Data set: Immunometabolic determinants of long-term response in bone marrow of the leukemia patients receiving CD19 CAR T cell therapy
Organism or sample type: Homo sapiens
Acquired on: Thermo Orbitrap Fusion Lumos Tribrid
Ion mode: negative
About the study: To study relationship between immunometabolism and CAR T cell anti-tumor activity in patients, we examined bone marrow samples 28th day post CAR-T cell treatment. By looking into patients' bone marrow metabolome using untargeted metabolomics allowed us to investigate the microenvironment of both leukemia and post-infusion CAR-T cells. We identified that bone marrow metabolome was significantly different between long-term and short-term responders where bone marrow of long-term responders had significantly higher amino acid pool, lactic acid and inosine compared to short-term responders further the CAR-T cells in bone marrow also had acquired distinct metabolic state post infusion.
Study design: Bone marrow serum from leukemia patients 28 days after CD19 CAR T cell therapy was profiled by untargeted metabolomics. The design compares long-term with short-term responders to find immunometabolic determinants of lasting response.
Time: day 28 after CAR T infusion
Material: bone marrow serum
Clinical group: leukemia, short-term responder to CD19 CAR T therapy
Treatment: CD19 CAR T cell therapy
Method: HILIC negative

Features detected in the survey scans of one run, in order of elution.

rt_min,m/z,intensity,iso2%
0.87,275.023,4.9e5,-
0.87,223.098,4.2e5,-
0.87,677.537,2.4e5,-
0.87,252.945,1.5e5,-
0.87,110.033,7.2e4,-
0.88,462.025,7.3e5,-
0.88,353.200,4.1e5,-
0.88,321.979,3.3e5,-
0.88,675.521,2.9e5,-
0.88,93.001,2.4e5,-
0.88,298.047,1.3e5,-
0.89,199.881,4.9e5,-
0.89,209.085,4.7e5,-
0.89,695.313,3.3e5,-
0.89,246.992,3.3e5,-
0.89,229.861,2.9e5,-
0.89,158.901,2.4e5,-
0.89,74.991,2.4e5,-
0.89,286.956,2.1e5,-
0.89,287.836,1.7e5,-
0.89,75.962,7.7e4,-
0.90,294.843,7.3e5,-
0.90,292.845,3.8e5,-
0.90,162.982,3.8e5,-
0.90,281.070,2.9e5,-
0.90,178.880,2.8e5,-
0.90,503.127,1.9e5,-
0.90,118.992,1.8e5,-
0.90,180.879,1.2e5,-
0.90,155.907,1.2e5,-
0.90,194.960,9.7e4,-
0.91,429.108,9.8e5,-
0.91,367.264,7.1e5,-
0.91,368.052,5.2e5,-
0.91,461.364,1.1e5,-
0.91,201.906,7.4e4,-
0.92,315.137,1.1e6,-
0.92,491.284,9.4e5,-
0.92,443.248,6.5e5,-
0.92,709.527,3.0e5,-
